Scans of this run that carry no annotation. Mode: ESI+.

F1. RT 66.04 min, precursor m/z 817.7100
- ++++ (> 60 %): 184.0292
- +++ (25–60 %): 799.8611
- ++ (5–25 %): 184.9901 186.0319 676.7640

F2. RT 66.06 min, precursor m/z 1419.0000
- ++++ (> 60 %): 1401.4199
- +++ (25–60 %): 842.6486 911.1404 922.0095 1094.5155 1238.9814 1358.4413 1359.4539 1373.4480 1400.7307 1402.6013
- ++ (5–25 %): 541.7700 689.8064 964.9158 1123.2509 1137.2206 1151.0294 1188.2136

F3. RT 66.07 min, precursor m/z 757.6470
- ++++ (> 60 %): 699.7017 739.8479
- ++ (5–25 %): 184.0819 503.1385 505.4185 616.7864 626.8647 640.8284 644.6426 645.7155 672.8179 697.8250 698.6558 711.9454 721.8190 725.8589 738.9133 740.7360

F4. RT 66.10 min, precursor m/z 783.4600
- ++++ (> 60 %): 407.4712 766.3639
- +++ (25–60 %): 389.4801 390.4504
- ++ (5–25 %): 340.1311 341.1462 342.0860 723.6475 724.7059 765.1814
- + (≤ 5 %): 764.1954

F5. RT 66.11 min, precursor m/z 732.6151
- ++++ (> 60 %): 184.0729
- +++ (25–60 %): 120.9952
- ++ (5–25 %): 102.9847 193.0158

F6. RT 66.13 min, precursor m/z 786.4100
- ++++ (> 60 %): 184.0424 448.4460
- +++ (25–60 %): 768.8345
- ++ (5–25 %): 339.3267 392.3671 474.4219 601.6954 699.7074 726.8285 767.8436 769.8448
- + (≤ 5 %): 395.4837 645.7534 727.9017

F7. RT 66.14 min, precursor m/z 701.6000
- ++++ (> 60 %): 430.3755 431.3533 682.7501 683.7070
- +++ (25–60 %): 357.3128 358.2834 359.3027 429.3670
- ++ (5–25 %): 269.2927 375.2949 376.3238 377.4103 682.1492
- + (≤ 5 %): 643.7924 684.7686

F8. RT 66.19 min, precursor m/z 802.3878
- ++++ (> 60 %): 184.0169
- +++ (25–60 %): 661.7246 783.8322 784.8280
- ++ (5–25 %): 185.0377
- + (≤ 5 %): 759.7351

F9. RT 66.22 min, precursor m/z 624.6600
- ++++ (> 60 %): 300.3753
- +++ (25–60 %): 606.8014
- ++ (5–25 %): 267.3286 268.2986 323.3991 325.3743 328.4016 588.8047 605.8021

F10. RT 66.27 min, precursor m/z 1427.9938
- ++++ (> 60 %): 1340.0507 1368.2161 1394.2675 1409.3263 1410.3567
- +++ (25–60 %): 801.5603 803.7169 819.7924 823.8563 824.7341 826.8625 835.7404 851.6226 852.6448 879.4984 880.6411 1296.3840 1392.2715

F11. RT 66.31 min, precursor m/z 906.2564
- ++++ (> 60 %): 355.0688 359.0275
- +++ (25–60 %): 149.0444 221.0835 225.0421 239.0940 281.0504 285.0089 299.0609 341.0169 429.0875
- ++ (5–25 %): 167.0549 184.0728 344.9753 400.9836 415.0354 418.9940 475.0024

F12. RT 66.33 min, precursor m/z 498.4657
- ++++ (> 60 %): 498.4652
- + (≤ 5 %): 269.3026 479.5379

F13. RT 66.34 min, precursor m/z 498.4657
- ++++ (> 60 %): 479.6935

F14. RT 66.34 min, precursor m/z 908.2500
- ++++ (> 60 %): 149.0445 221.0835 225.0423 299.0611 355.0688 359.0278
- +++ (25–60 %): 239.0941 281.0505 285.0090 341.0169 343.0152 356.0696 357.0668 360.0281 361.0250
- ++ (5–25 %): 167.0552 301.0579 429.0876

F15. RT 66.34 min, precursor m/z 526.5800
- ++++ (> 60 %): 526.5822
- +++ (25–60 %): 268.2997 269.3029 296.3309 297.3342
- ++ (5–25 %): 270.3062 273.2979 298.3376 301.3289 507.5684 508.5717
- + (≤ 5 %): 272.2943 283.3184 300.3254 353.3964

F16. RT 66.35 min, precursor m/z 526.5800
- ++++ (> 60 %): 507.8689

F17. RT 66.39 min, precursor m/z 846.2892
- ++++ (> 60 %): 184.0728
- +++ (25–60 %): 149.0445 221.0836 225.0422 239.0941
- ++ (5–25 %): 167.0550 185.0766 281.0504 295.1024 299.0609 355.0692 369.1211

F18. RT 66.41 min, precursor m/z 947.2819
- ++++ (> 60 %): 928.9285 929.9626
- +++ (25–60 %): 888.9431
- ++ (5–25 %): 797.8792 842.0189 858.9795 870.8899 872.0051 872.9073 884.0275 886.8842 887.9475 897.9585 903.1532 911.0146 912.0073 915.0066 916.0394

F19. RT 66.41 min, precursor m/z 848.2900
- ++++ (> 60 %): 149.0443 184.0726 221.0833 225.0420
- +++ (25–60 %): 239.0938 299.0607
- ++ (5–25 %): 150.0435 167.0548 222.0837 223.0800 226.0422 227.0378 240.0949 241.0902 281.0501 283.0476 300.0608 301.0579

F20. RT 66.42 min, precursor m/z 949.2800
- ++++ (> 60 %): 184.0728
- ++ (5–25 %): 118.0637 124.0183 168.2196 185.0757 188.8536 303.8156 494.1832 541.0324 546.7072 612.3887 612.4398 639.4834 656.5460 794.1567 873.5865 910.7581

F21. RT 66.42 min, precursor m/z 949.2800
- ++++ (> 60 %): 930.9968 932.0256
- +++ (25–60 %): 914.0573
- ++ (5–25 %): 598.3748 660.8892 692.6560 711.6348 725.6648 742.3357 806.6499 809.0763 815.8580 872.7434 889.1843 891.0225 913.0142 918.5244 933.0425

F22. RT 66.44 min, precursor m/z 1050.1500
- ++++ (> 60 %): 525.5783
- +++ (25–60 %): 524.5749 526.5818

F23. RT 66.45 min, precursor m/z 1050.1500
- ++++ (> 60 %): 525.7323
- +++ (25–60 %): 524.8064 526.6491

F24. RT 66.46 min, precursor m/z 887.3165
- ++++ (> 60 %): 868.9336 869.9227
- +++ (25–60 %): 827.8905
- ++ (5–25 %): 541.4789 632.7190 798.8035 799.8411 812.9126 826.2885 826.9327 828.8571 829.9169 841.8889 842.9081 851.0123 852.0768 854.8573 870.8594

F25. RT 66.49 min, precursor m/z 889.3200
- ++++ (> 60 %): 870.9561 872.0038
- +++ (25–60 %): 829.9320 830.9675 831.8668
- ++ (5–25 %): 184.1737 534.6646 704.6982 801.7705 827.0427 829.2003 843.9178 845.9882 853.1460 854.0894 855.2207 856.9536 872.9407

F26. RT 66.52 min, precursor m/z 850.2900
- ++++ (> 60 %): 184.0726
- +++ (25–60 %): 149.0442 221.0834 225.0419 239.0938
- ++ (5–25 %): 151.0408 167.0549 222.0845 223.0795 226.0420 227.0384 240.0950 241.0901 283.0475 297.0997 299.0604 300.0612 301.0577

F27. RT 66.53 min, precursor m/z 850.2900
- ++++ (> 60 %): 221.1033 295.1355 297.1439 371.1842 833.2345
- +++ (25–60 %): 222.1097 223.0817 283.0782 296.1361 369.1862 370.1656 372.1633 373.1386
- ++ (5–25 %): 184.0762 207.0749 298.1303 790.8992 832.1454

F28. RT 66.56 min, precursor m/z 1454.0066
- ++++ (> 60 %): 850.6394 851.6444 877.6959 878.6318 879.5909
- +++ (25–60 %): 603.8077 604.7133 849.8531 852.5790 865.6735 876.6780 1436.4725
- ++ (5–25 %): 575.6024 576.7733 605.6942 853.6857 861.6447 891.6658

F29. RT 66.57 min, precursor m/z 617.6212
- ++++ (> 60 %): 599.6605
- ++ (5–25 %): 267.2232 281.2255 295.2447 309.2878 323.2889 337.3142 351.3828 365.3702 379.3733 393.4015 407.4066 421.4815 435.4684 449.4827 491.5390 561.6979 581.7770

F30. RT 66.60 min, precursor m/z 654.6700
- ++++ (> 60 %): 636.6548
- ++ (5–25 %): 115.0750 267.2864 284.2938 285.2973 286.2993 302.3042 303.3078 598.4446 618.6428
- + (≤ 5 %): 266.2838 369.3917

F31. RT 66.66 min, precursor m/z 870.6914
- ++++ (> 60 %): 184.0099
- +++ (25–60 %): 852.9980
- ++ (5–25 %): 685.8165 810.9060 811.7729 813.0496 827.6893 838.8910 852.0405 853.9313
- + (≤ 5 %): 729.8884

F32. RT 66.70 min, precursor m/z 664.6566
- ++++ (> 60 %): 608.4519
- +++ (25–60 %): 646.7234
- ++ (5–25 %): 552.4200 607.4316 629.6450 647.6837
- + (≤ 5 %): 551.4340

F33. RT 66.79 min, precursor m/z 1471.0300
- ++++ (> 60 %): 853.6157 868.6467 876.6187 877.6750 879.5836 896.5903 897.5100 1439.1924 1453.4812
- +++ (25–60 %): 601.6970 849.6783 869.6376 871.6313 875.6495 892.0024 894.7328 1452.6565 1454.3291

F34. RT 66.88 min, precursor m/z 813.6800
- ++++ (> 60 %): 184.0226
- +++ (25–60 %): 795.8403
- ++ (5–25 %): 628.7236 754.7444 796.8453
- + (≤ 5 %): 726.5560 794.8485

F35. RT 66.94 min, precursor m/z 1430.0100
- ++++ (> 60 %): 1412.4520
- +++ (25–60 %): 795.8782 853.8856 1370.6041 1386.3661 1411.4906
- ++ (5–25 %): 603.7495 822.8671 825.0125 827.8945 849.8319 855.8673 905.1912 907.7990 1294.3364 1302.4054 1336.4100 1394.4630

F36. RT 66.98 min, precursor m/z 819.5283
- ++++ (> 60 %): 463.5433
- ++ (5–25 %): 184.1308 185.0602 322.0143 634.7474 800.9376 801.8842 802.7076

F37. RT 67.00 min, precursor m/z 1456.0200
- ++++ (> 60 %): 851.8127 852.8420 853.7207 878.7065 1438.4316
- +++ (25–60 %): 603.6747 850.9257 854.7740 877.6921 879.7236 880.9121 881.7611 1437.4768 1443.6444
- ++ (5–25 %): 604.8259 861.7336 866.9930 876.7633

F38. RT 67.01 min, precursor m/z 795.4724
- ++++ (> 60 %): 184.0727
- +++ (25–60 %): 264.2680
- ++ (5–25 %): 185.0765 265.2714 739.6012
- + (≤ 5 %): 109.1009 252.2685

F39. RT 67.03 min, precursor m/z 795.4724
- ++++ (> 60 %): 421.5073 777.9175
- +++ (25–60 %): 615.7430 654.7633 739.7455 778.6788
- ++ (5–25 %): 184.0569 264.3036 265.2377 340.0782 614.7657 632.8130 633.7692 736.7216 737.7635 738.7645 763.6366 776.9131

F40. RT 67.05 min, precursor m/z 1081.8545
- ++++ (> 60 %): 473.4809 1064.0908
- +++ (25–60 %): 605.6599 606.6933 669.6205 781.6685 1022.0875 1050.0740 1063.1790 1065.1023
- ++ (5–25 %): 471.4039 474.6727 557.0518 797.9961 1023.0865 1036.1019 1038.2025 1045.8068

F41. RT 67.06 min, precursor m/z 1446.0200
- ++++ (> 60 %): 871.5699 873.4476 1428.4393
- +++ (25–60 %): 819.7529 821.6719 835.8304 842.8734 847.6541 853.5040 877.9584 1265.2150 1360.3655 1388.2230
- ++ (5–25 %): 573.6520 599.6995 827.6167 1386.3092 1429.4861

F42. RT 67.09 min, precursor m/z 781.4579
- ++++ (> 60 %): 407.4388 764.2477
- ++ (5–25 %): 340.0610 656.8234 721.5685 725.7549 746.8666 762.9625
- + (≤ 5 %): 184.0747 640.6929 722.6227

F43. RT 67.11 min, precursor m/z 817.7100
- ++++ (> 60 %): 184.0632
- +++ (25–60 %): 799.9087
- ++ (5–25 %): 185.0371 186.0909 799.0916
- + (≤ 5 %): 676.8463

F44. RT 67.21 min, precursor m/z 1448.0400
- ++++ (> 60 %): 847.6682 849.5995 873.6001 875.6007
- +++ (25–60 %): 573.6425 1430.4265
- ++ (5–25 %): 575.7181 577.5575 599.7075 601.5305 627.7665 848.8077 853.6316 855.6676 871.6678 872.6226 899.6768 1388.5055

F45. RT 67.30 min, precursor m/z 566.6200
- ++++ (> 60 %): 549.6813
- +++ (25–60 %): 548.7467
- ++ (5–25 %): 267.2848 281.3344 282.3460 298.3524 309.3822 310.3798 536.6644 547.7481

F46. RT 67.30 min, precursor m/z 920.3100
- ++++ (> 60 %): 184.0728
- +++ (25–60 %): 221.0836 225.0422 239.0941
- ++ (5–25 %): 149.0444 167.0549 281.0504 295.1022 299.0610 355.0688 369.1208

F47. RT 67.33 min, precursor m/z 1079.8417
- ++++ (> 60 %): 554.7409 1048.0089 1062.1376
- +++ (25–60 %): 473.4842 474.4364 525.7445 526.8167 553.7671 779.5981 1061.2054
- ++ (5–25 %): 475.5480 524.7155 555.7598 667.4368 694.7510 811.7899 891.9214 1022.0798

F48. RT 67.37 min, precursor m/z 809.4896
- ++++ (> 60 %): 435.4963
- +++ (25–60 %): 792.4071
- ++ (5–25 %): 339.9834 434.8658 750.7489

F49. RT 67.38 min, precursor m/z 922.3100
- ++++ (> 60 %): 184.0727 221.0835 225.0421
- +++ (25–60 %): 149.0444 239.0940 299.0608
- ++ (5–25 %): 167.0549 185.0761 222.0842 223.0799 226.0423 227.0381 240.0945 241.0904 281.0501 295.1020 300.0613 301.0583

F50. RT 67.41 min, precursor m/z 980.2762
- ++++ (> 60 %): 149.0445 221.0837 281.0506 299.0611 355.0690 359.0279
- +++ (25–60 %): 225.0423 239.0943 285.0090 341.0171 415.0355
- ++ (5–25 %): 167.0550 266.9977 344.9760 400.9842 418.9959 429.0882 475.0021

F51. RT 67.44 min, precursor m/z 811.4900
- ++++ (> 60 %): 435.5110 436.5244 437.5135 794.3003
- +++ (25–60 %): 417.5062 419.5090 751.7057 752.6509
- ++ (5–25 %): 184.0877 340.0908 341.0605 342.0695 793.0454

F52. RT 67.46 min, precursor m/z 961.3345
- ++++ (> 60 %): 943.9587 944.9218
- +++ (25–60 %): 925.9486 926.9807 943.1256
- ++ (5–25 %): 901.0244 901.9860 903.0220 925.0364
- + (≤ 5 %): 928.9656

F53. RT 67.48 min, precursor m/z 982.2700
- ++++ (> 60 %): 149.0444 225.0421 299.0610
- +++ (25–60 %): 167.0549 221.0835 239.0941 281.0504 285.0089 300.0617 341.0171 355.0684 359.0277
- ++ (5–25 %): 282.0512 301.0581 343.0153 344.9752 360.0282 361.0251

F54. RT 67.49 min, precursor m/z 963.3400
- ++++ (> 60 %): 945.9863
- +++ (25–60 %): 927.9823 945.0782 947.0487
- ++ (5–25 %): 524.7149 707.7104 780.9397 887.9337 903.1951 904.3984 905.0259 906.0425 920.0442 925.9985 927.0383 928.9688
- + (≤ 5 %): 759.2169 878.8771

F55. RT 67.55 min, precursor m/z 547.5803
- ++++ (> 60 %): 529.6347
- +++ (25–60 %): 530.6057
- ++ (5–25 %): 123.0634 151.1530 179.1494 193.1678 295.2462 337.3886 351.4041 361.3638 393.3798 407.4957 435.4879 449.5445 474.5468 477.6651
- + (≤ 5 %): 165.1944 267.3272

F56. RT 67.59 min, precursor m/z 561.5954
- ++++ (> 60 %): 543.6752
- ++ (5–25 %): 123.1211 137.1023 151.1833 165.1699 295.3674 309.3692 323.4021 337.4149 365.4132 435.5278 477.5751 505.7043 525.6131 529.6213 542.8074 544.6450
- + (≤ 5 %): 207.1814

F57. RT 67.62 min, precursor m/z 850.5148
- ++++ (> 60 %): 791.7660 832.9108
- +++ (25–60 %): 184.0260 832.0670
- ++ (5–25 %): 526.4653 551.6149 566.6455 576.6758 594.8568 667.7368 709.7782 763.4667 790.9073 792.9580 794.9003 807.3663 815.8682 833.8539

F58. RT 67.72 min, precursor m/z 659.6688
- ++++ (> 60 %): 641.7850
- ++ (5–25 %): 323.3586 337.3855 351.4047 365.4243 379.3656 393.4576 449.5440 463.5593 491.7018 505.5984 519.6271 533.6109 601.7117 603.7664 613.7866 623.8472 640.8635

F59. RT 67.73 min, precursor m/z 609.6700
- ++++ (> 60 %): 355.0866
- +++ (25–60 %): 590.8306 591.7741
- ++ (5–25 %): 371.2017 563.7773 577.2823 592.7339
- + (≤ 5 %): 221.1034 281.1250 553.5742

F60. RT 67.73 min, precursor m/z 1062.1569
- ++++ (> 60 %): 524.5746 538.5901
- ++ (5–25 %): 268.2992 282.3148 296.3304 506.5643 525.5782 539.5936
- + (≤ 5 %): 520.5803

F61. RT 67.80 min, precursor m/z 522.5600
- ++++ (> 60 %): 504.7299

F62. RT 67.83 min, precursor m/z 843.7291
- ++++ (> 60 %): 183.9887 825.8927
- ++ (5–25 %): 524.6060 783.9021 807.9233 824.9410 826.9401
- + (≤ 5 %): 523.5295

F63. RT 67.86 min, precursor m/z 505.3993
- ++++ (> 60 %): 487.5525
- ++ (5–25 %): 245.3004 263.3323 281.2953 283.1692 445.2826 469.5711 473.5407 486.6542 488.5233
- + (≤ 5 %): 193.1866 235.1753 417.1880

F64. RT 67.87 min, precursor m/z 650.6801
- ++++ (> 60 %): 632.8076
- +++ (25–60 %): 326.3743
- ++ (5–25 %): 295.3269 323.3786 340.4205 354.4336 633.7500
- + (≤ 5 %): 368.4564

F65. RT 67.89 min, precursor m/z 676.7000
- ++++ (> 60 %): 658.8177 659.7873
- ++ (5–25 %): 603.7190 604.8148 618.6336 630.7277 640.8309 641.7841 643.8631 644.7744 648.8763 657.8573
- + (≤ 5 %): 393.4819

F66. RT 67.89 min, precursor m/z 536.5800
- ++++ (> 60 %): 536.5741
- ++ (5–25 %): 535.6011
- + (≤ 5 %): 536.2166 536.2529 536.2911 536.3285 536.3654 536.4040 536.4410 536.7042 536.7413 536.7797 536.8160 536.8542 536.8922

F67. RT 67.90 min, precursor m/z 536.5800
- ++++ (> 60 %): 519.1680
- +++ (25–60 %): 503.2224
- ++ (5–25 %): 281.0946

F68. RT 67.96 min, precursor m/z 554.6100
- ++++ (> 60 %): 535.9291
- + (≤ 5 %): 536.9716

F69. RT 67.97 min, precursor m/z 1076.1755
- ++++ (> 60 %): 524.5749 525.5787 552.6063 553.6097
- ++ (5–25 %): 296.3305 538.5903 539.5936

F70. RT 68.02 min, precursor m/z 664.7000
- ++++ (> 60 %): 608.5291
- +++ (25–60 %): 629.7665 646.8051
- ++ (5–25 %): 552.4602 607.7017 611.8022 647.7472
- + (≤ 5 %): 551.4244 629.0003 645.9212

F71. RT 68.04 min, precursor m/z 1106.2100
- ++++ (> 60 %): 553.6094
- +++ (25–60 %): 552.6060 554.6127
- + (≤ 5 %): 296.3304

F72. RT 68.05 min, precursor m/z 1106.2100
- ++++ (> 60 %): 553.7187
- +++ (25–60 %): 552.8069 554.6579

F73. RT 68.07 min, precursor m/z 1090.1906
- ++++ (> 60 %): 538.5906 552.6063
- ++ (5–25 %): 296.3305 539.5941 553.6097

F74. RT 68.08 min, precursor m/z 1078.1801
- ++++ (> 60 %): 525.5787 553.6097
- +++ (25–60 %): 296.3306 524.5751 526.5822 552.6066 554.6132
- ++ (5–25 %): 268.2993 269.3026 297.3341 507.5675 535.5992
- + (≤ 5 %): 298.3372

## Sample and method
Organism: Homo sapiens
MS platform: LTQ Orbitrap Velos
Study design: Lipidomics of primary human lung fibroblasts infected with recombinant MERS coronavirus (icMERS-CoV) or mock-infected, sampled over a 0 to 48 h time course. The design aims to capture host lipid responses to infection.
Preparation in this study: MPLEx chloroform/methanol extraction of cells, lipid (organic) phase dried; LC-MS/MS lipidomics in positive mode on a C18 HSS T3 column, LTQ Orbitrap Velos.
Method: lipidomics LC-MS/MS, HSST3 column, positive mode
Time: 24 h
Treatment: icMERS-CoV infection
Material: primary lung fibroblasts
Project: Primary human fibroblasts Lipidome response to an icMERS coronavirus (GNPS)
